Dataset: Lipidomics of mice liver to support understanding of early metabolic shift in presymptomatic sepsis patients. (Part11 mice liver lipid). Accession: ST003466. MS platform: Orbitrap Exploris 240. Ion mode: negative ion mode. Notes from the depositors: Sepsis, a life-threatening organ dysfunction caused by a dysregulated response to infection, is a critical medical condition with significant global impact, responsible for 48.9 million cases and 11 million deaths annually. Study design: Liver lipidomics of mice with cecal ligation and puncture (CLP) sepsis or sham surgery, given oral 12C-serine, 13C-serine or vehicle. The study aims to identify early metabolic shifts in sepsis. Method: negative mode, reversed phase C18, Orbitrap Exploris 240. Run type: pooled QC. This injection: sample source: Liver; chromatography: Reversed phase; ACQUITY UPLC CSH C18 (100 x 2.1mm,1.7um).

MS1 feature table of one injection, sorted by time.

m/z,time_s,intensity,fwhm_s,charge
314.079,438,2.0e5,15,-
201.071,438,2.0e5,10,-
892.465,439,1.2e6,12,1
940.540,439,2.3e5,10,-
974.492,439,1.8e5,7,-
762.624,439,1.6e5,8,-
956.517,439,9.2e5,14,1
816.530,439,5.7e5,14,-
911.438,439,4.4e5,11,1
960.453,439,3.9e5,14,1
924.481,439,3.6e5,10,1
860.475,439,3.3e5,12,1
910.438,439,2.2e5,12,-
878.523,440,3.1e5,14,-
818.530,440,2.9e5,12,1
896.487,440,2.6e5,9,-
911.569,440,2.2e5,6,1
975.491,440,2.1e5,14,-
963.538,440,1.7e5,15,-
847.478,440,1.7e5,8,-
686.484,440,1.6e5,16,-
879.125,441,4.5e5,9,1
967.174,441,3.8e5,9,1
844.550,441,1.6e5,11,-
377.273,441,1.5e5,23,-
898.483,441,3.9e5,14,1
1024.504,441,3.1e5,16,1
820.466,441,2.2e5,14,1
962.535,442,2.7e5,16,-
884.518,442,1.8e5,8,-
493.242,443,8.3e5,7,1
843.550,443,2.4e5,18,-
256.955,443,1.4e6,7,-
207.976,443,3.0e5,35,-
228.960,443,1.7e5,5,-
271.007,443,1.6e5,5,-
607.328,443,1.5e5,7,-
210.950,444,1.5e6,7,-
299.002,444,5.0e5,7,-
1045.172,444,1.6e5,7,-
252.997,444,1.5e5,9,-
304.914,445,4.4e5,7,-
341.049,445,2.8e5,7,-
607.138,445,2.1e5,6,1
204.974,445,1.7e5,5,-
219.845,445,1.4e5,5,-
242.943,445,1.4e5,5,-
1050.519,446,3.0e5,5,-
288.936,446,1.9e5,6,-
923.080,447,1.1e6,5,1
920.561,447,8.2e5,8,1
922.076,447,7.9e5,5,-
982.534,447,5.3e5,7,1
235.926,447,3.4e5,3,-
842.548,447,3.3e5,5,-
930.112,447,3.2e5,4,-
750.586,447,2.1e5,3,-
747.516,447,1.3e6,9,1
892.172,447,6.2e5,5,-
862.184,447,5.1e5,8,-
855.134,447,3.7e5,6,-
854.133,447,3.1e5,5,-
986.468,447,2.7e5,6,-
982.087,447,1.6e5,3,-
856.511,448,1.3e6,6,1
893.168,448,7.2e5,4,-
918.481,448,6.3e5,7,-
887.109,448,4.5e5,7,-
954.125,448,4.4e5,12,1
861.549,449,1.5e6,7,1
859.185,449,8.8e5,6,1
963.080,449,4.8e5,5,-
962.080,449,4.3e5,6,-
864.575,449,4.0e5,10,-
749.580,449,3.0e5,5,-
919.208,449,2.9e5,7,1
1043.173,449,2.4e5,8,-
671.100,449,1.3e6,6,-
673.098,449,5.5e5,7,-
201.071,449,4.9e5,8,-
227.494,449,2.9e5,12,-
894.161,450,7.5e5,10,-
823.154,450,3.9e5,5,-
521.083,450,3.5e5,11,-
858.516,450,3.0e5,6,-
568.089,450,3.0e5,8,-
931.150,450,6.6e5,9,1
744.027,450,4.6e5,4,-
567.088,450,4.4e5,7,-
888.108,450,4.1e5,5,1
853.134,450,3.8e5,7,-
744.210,451,8.9e5,6,-
580.495,451,4.3e5,6,-
773.111,451,2.8e5,7,-
743.227,452,1.4e6,8,-
744.227,452,1.1e6,8,1
672.101,452,7.9e5,7,-
203.074,452,5.9e5,9,-
895.159,452,5.5e5,8,-
864.165,452,4.3e5,7,-
